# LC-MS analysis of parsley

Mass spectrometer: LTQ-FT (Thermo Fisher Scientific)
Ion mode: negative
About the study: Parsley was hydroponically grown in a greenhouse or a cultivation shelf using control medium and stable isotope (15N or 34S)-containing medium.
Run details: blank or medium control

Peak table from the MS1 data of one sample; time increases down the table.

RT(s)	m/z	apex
4658	849.985	8.7e2
4661	581.550	1.8e3
4661	526.165	1.8e3
4661	649.969	1.7e3
4661	480.413	1.3e3
4661	690.594	1.3e3
4661	736.632	1.2e3
4661	409.243	7.0e2
4665	615.339	9.6e2
4671	613.865	1.4e3
4671	441.987	8.8e2
4678	581.567	1.8e3
4678	526.182	1.7e3
4678	649.985	1.6e3
4678	613.876	1.4e3
4678	552.492	9.8e2
4678	849.971	8.6e2
4685	341.234	1.6e3
4692	581.588	1.5e3
4692	650.008	1.4e3
4692	526.202	1.3e3
4692	252.075	9.2e2
4698	195.139	1.1e3
4698	386.183	8.8e2
4702	526.182	1.7e3
4702	480.428	1.4e3
4702	239.129	1.4e3
4705	581.595	1.8e3
4705	650.016	1.8e3
4705	526.210	1.7e3
4705	480.453	1.1e3
4711	581.573	1.8e3
4711	552.496	1.1e3
4711	405.268	7.5e2
4711	794.476	7.4e2
4714	285.207	2.3e3
4714	736.660	1.3e3
4718	581.563	2.0e3
4718	526.179	1.8e3
4718	649.980	1.7e3
4721	339.200	1.3e3
4721	394.976	1.3e3
4721	474.211	1.0e3
4721	409.261	8.8e2
4724	613.884	1.4e3
4724	1104.975	1.2e3
4724	271.192	1.2e3
4724	552.501	1.1e3
4724	442.001	9.6e2
4728	1381.202	1.5e3
4728	293.176	1.2e3
4737	849.991	9.6e2
4740	480.436	1.3e3
4744	526.187	1.9e3
4747	649.990	1.7e3
4747	359.263	9.9e2
4747	849.979	9.3e2
4747	473.283	8.0e2
4750	552.490	9.4e2
4750	295.156	8.7e2
4757	526.193	1.8e3
4760	480.443	7.7e2
4760	605.318	7.0e2
4763	313.239	9.6e2
4763	252.075	7.9e2
4767	526.179	1.5e3
4767	341.252	7.9e2
4770	340.204	8.4e2
4770	524.193	7.0e2
4773	441.993	8.4e2
4773	311.223	7.6e2
4780	1004.530	9.1e2
4783	736.684	1.1e3
4783	850.010	1.0e3
4786	650.002	2.0e3
4786	526.197	1.7e3
4786	342.980	9.7e2
4786	521.261	8.6e2
4786	920.825	8.2e2
4789	581.592	2.3e3
4789	526.203	2.1e3
4789	650.014	1.9e3
4789	613.903	1.5e3
4789	480.448	1.4e3
4789	409.271	9.4e2
4789	1004.547	7.7e2
4789	270.135	7.4e2
4792	581.603	1.0e3
4796	690.637	1.3e3
4796	552.513	1.1e3
4796	1089.799	8.2e2
4796	502.285	7.2e2
4796	789.298	7.0e2
4799	649.989	1.9e3
4799	526.191	1.8e3
4802	1365.976	9.1e2
4802	485.273	7.0e2
4805	269.132	3.2e3
4805	285.033	1.8e3
4808	581.572	2.0e3
4808	690.611	1.2e3
4812	581.563	2.3e3
4812	526.177	2.0e3
4812	649.979	1.8e3
4812	340.204	1.6e3
4812	552.485	1.1e3
4812	359.263	1.1e3
4812	381.027	7.0e2
4815	480.429	1.4e3
4821	629.354	2.2e3
4821	485.274	1.1e3
4821	746.495	7.6e2
4821	255.197	7.5e2
4824	581.595	1.9e3
4824	613.904	1.4e3
4824	480.451	1.3e3
4827	736.681	1.4e3
4827	581.604	1.3e3
4827	690.639	1.1e3
4827	850.012	9.4e2
4827	650.029	9.1e2
4827	1004.553	7.4e2
4833	613.888	1.6e3
4833	876.953	7.3e2
4836	581.578	2.3e3
4836	736.662	1.6e3
4836	1381.194	1.6e3
4836	690.620	1.4e3
4836	1104.972	1.3e3
4836	552.498	1.2e3
4836	849.991	1.1e3
4836	1004.527	8.4e2
4836	789.281	8.4e2
4836	502.274	7.8e2
4840	380.281	3.2e3
4840	409.263	1.1e3
4840	442.004	9.9e2
4840	570.199	9.5e2
4840	547.313	7.6e2
4840	542.204	7.3e2
4849	520.216	1.1e3
4852	485.274	1.4e3
4855	581.560	2.2e3
4855	526.170	2.1e3
4855	649.978	2.0e3
4855	480.418	1.7e3
4855	552.477	1.2e3
4855	409.249	8.9e2
4858	526.178	1.8e3
4858	581.551	1.2e3
4858	552.488	1.0e3
4858	441.985	8.4e2
4861	649.999	1.5e3
4861	518.343	7.4e2
4864	613.906	1.6e3
4864	442.007	1.1e3
4864	311.223	1.0e3
4867	650.011	2.0e3
4867	485.273	1.7e3
4867	1105.007	1.4e3
4867	409.271	8.4e2
4874	526.209	2.1e3
4874	597.310	1.7e3
4876	341.196	1.2e3
4876	373.187	7.0e2
4880	581.583	2.5e3
4880	650.001	2.1e3
4880	623.329	7.4e2
4880	549.292	7.1e2
4883	381.040	7.3e2
4886	325.185	1.1e3
4886	559.303	7.4e2
4886	526.227	7.3e2
4892	789.281	9.3e2
4892	1227.748	8.2e2
4895	526.193	2.2e3
4895	380.281	1.6e3
4895	613.890	1.6e3
4895	1381.207	1.6e3
4895	736.663	1.5e3
4895	690.625	1.5e3
4895	1104.980	1.4e3
4895	299.223	1.3e3
4895	552.504	1.3e3
4895	1348.937	8.4e2
4898	558.300	2.0e3
4898	485.274	1.7e3
4898	442.000	1.0e3
4901	442.012	1.2e3
4901	793.513	7.3e2
4907	480.438	1.5e3
4907	552.495	1.2e3
4907	409.259	1.0e3
4910	920.820	7.2e2
4913	581.593	2.6e3
4913	480.448	1.8e3
4913	736.682	1.7e3
4913	850.008	1.4e3
4913	1105.000	1.4e3
4913	789.293	1.1e3
